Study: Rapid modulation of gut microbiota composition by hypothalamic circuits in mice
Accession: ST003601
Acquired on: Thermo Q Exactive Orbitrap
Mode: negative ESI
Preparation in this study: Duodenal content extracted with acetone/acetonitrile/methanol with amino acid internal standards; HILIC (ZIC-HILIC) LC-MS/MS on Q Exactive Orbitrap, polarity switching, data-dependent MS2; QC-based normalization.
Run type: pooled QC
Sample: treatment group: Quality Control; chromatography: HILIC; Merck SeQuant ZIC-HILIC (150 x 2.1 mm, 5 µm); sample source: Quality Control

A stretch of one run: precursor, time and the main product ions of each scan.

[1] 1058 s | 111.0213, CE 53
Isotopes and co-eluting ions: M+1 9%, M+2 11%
56.8571	46
57.2423	35
59.8933	38
74.7406	42
78.9595	49
111.0216	100

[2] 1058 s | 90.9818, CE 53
55.1515	100

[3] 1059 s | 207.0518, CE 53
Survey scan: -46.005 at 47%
55.9423	45
60.8921	64
61.9882	54
91.9898	100

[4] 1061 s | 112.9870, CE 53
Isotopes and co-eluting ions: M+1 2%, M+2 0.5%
68.9958	100

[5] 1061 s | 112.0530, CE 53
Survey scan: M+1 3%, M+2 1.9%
73.9184	5
83.0569	5
83.8874	6
91.9932	9
112.0531	100

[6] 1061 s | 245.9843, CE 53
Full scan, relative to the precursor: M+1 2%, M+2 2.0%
61.9884	100

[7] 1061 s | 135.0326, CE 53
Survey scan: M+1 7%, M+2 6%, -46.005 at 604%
65.0147	42
66.0100	16
81.8992	6
89.0252	25
91.9901	9
92.0263	100
120.8978	6
135.0329	80

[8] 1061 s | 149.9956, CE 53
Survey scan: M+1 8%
55.7277	74
56.1241	66
63.6400	70
69.6366	69
91.9903	100
109.0087	82
137.4771	76
149.9970	94

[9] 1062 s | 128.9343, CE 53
57.3502	18
67.9657	22
84.9438	100
91.9911	30

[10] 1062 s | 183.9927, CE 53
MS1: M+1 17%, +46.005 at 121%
68.9959	100
69.9992	45
112.9874	11
113.9905	12

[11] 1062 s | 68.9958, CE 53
50.3645	71
57.5307	100
66.0115	75

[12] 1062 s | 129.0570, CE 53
55.0629	29
55.5126	24
59.1977	29
65.2733	27
84.9439	100
111.5339	32

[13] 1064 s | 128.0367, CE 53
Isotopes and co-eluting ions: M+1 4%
53.0829	3
66.9412	5
71.0647	3
128.0368	100

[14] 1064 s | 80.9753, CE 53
50.5980	95
52.8729	100
59.7310	90
60.2418	99
74.7293	97

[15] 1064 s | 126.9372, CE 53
75.0053	13
82.9467	100
112.8597	13

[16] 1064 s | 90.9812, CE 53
79.1807	100

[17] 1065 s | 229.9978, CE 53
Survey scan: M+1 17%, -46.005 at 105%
53.9662	9
68.9958	100
69.9992	32
91.9907	27
100.0727	10
112.9871	19

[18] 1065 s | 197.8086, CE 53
61.9883	100
90.9752	18
154.0416	19
154.8041	18

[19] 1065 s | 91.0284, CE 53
60.0719	75
66.1450	78
69.8416	82
82.0416	100

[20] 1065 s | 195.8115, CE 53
59.9502	70
91.9894	100
91.9944	95
172.8018	81

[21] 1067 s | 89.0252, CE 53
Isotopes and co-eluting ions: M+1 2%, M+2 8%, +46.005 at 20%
51.4436	2
62.0209	2
71.0139	4
83.8289	2
89.0251	100

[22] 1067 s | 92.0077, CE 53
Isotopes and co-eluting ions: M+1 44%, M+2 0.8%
50.2902	87
60.0837	97
66.2767	96
66.9715	100
69.9106	92

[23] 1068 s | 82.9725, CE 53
71.4206	100
80.2355	92

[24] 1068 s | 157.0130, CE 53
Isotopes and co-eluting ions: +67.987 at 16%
58.6953	46
79.1689	52
81.4602	52
88.6897	50
89.0249	100
99.8184	72

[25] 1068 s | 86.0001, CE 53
58.7861	40
64.8343	31
74.4414	32
86.0003	100

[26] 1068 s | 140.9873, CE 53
56.5620	55
60.6381	59
90.6882	53
91.9898	100
97.8240	64
104.0597	63
114.9727	54
121.2343	62

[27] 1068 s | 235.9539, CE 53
61.9883	100
63.8874	10
91.9917	22
103.9182	11

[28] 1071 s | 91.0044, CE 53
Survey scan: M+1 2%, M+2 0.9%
50.0509	92
53.8616	86
58.0302	100
68.5597	98
68.6609	88
85.2567	86

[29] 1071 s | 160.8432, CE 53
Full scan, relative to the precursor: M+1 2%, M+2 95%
50.0341	4
52.9323	4
91.9896	5
160.8433	100

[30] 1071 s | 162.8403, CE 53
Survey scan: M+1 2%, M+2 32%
56.6038	4
56.8441	4
61.9883	14
63.1943	4
65.3625	4
70.1632	4
76.7730	4
83.2665	4
86.7175	5
100.0861	5
101.8316	5
162.8404	100
